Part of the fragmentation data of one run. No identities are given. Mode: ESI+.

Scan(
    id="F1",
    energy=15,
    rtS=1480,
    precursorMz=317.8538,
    peak_list=[(116.931,85),(129.882,83),(163.946,78),(168.882,100),(195.907,72),(208.033,96),(211.882,54),(213.849,48),(229.864,78),(237.745,72),(242.722,80),(253.833,54),(279.856,48),(305.053,52)]
)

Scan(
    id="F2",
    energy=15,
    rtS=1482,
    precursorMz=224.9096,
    peak_list=[(108.078,13),(132.905,100),(133.906,42),(134.921,30),(134.942,16),(144.917,21),(149.909,46),(153.980,14),(167.873,26),(167.920,18),(167.932,18),(169.869,16),(195.106,15),(220.811,40)]
)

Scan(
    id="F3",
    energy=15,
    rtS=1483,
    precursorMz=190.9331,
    peak_list=[(107.045,24),(107.049,37),(107.053,13),(122.912,26),(130.911,18),(132.905,100),(134.896,30),(148.919,22),(150.911,33),(150.917,21),(168.927,30),(170.862,15),(172.946,32),(175.929,15)]
)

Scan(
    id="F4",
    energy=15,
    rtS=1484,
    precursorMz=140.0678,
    peak_list=[(121.376,100)]
)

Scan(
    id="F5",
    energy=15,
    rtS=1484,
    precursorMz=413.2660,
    peak_list=[(215.851,49),(219.900,62),(265.800,61),(281.835,100),(315.815,47),(329.841,58),(330.028,63),(342.793,44),(344.756,45),(347.823,90),(351.685,45),(353.294,56),(363.396,95),(413.264,60)]
)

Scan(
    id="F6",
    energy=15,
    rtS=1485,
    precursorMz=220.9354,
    peak_list=[(111.892,34),(121.088,22),(131.918,34),(132.904,67),(133.912,58),(134.907,31),(137.963,56),(150.089,23),(151.923,100),(162.967,23),(164.983,30),(169.931,27),(188.905,24),(205.878,28)]
)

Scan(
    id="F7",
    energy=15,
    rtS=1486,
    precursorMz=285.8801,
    peak_list=[(132.904,18),(134.893,14),(147.081,14),(149.906,13),(192.866,15),(192.870,41),(209.870,54),(209.875,100),(210.877,49),(211.869,25),(227.879,43),(228.890,13),(250.896,17),(274.113,13)]
)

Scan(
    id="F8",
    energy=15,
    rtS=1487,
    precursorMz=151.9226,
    peak_list=[(112.063,43),(116.931,100),(134.941,21)]
)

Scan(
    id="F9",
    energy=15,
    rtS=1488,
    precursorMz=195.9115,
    peak_list=[(105.072,54),(117.928,73),(120.952,27),(121.104,39),(124.895,48),(127.056,32),(132.907,41),(138.955,46),(145.076,39),(150.920,100),(174.973,82),(177.919,29),(179.935,34)]
)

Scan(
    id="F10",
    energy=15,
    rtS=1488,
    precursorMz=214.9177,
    peak_list=[(110.953,54),(111.041,98),(133.916,80),(134.908,100),(136.905,95),(139.040,95),(146.919,85),(149.909,88),(151.919,85),(158.058,54),(158.928,56),(158.933,57),(178.843,66),(190.944,93)]
)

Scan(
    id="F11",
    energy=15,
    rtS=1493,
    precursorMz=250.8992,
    peak_list=[(132.902,20),(132.906,100),(133.913,66),(134.917,14),(140.915,13),(149.902,19),(150.912,22),(150.917,62),(164.906,15),(165.919,18),(167.919,34),(190.878,22),(194.907,28),(200.929,26)]
)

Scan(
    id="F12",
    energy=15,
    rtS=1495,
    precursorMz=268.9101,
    peak_list=[(107.086,36),(133.068,42),(140.959,37),(148.866,54),(171.856,100),(182.935,35),(184.942,93),(185.861,49),(188.859,36),(207.899,34),(209.874,49),(212.868,35),(232.903,84),(238.015,34)]
)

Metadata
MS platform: Waters SYNAPT G2-S
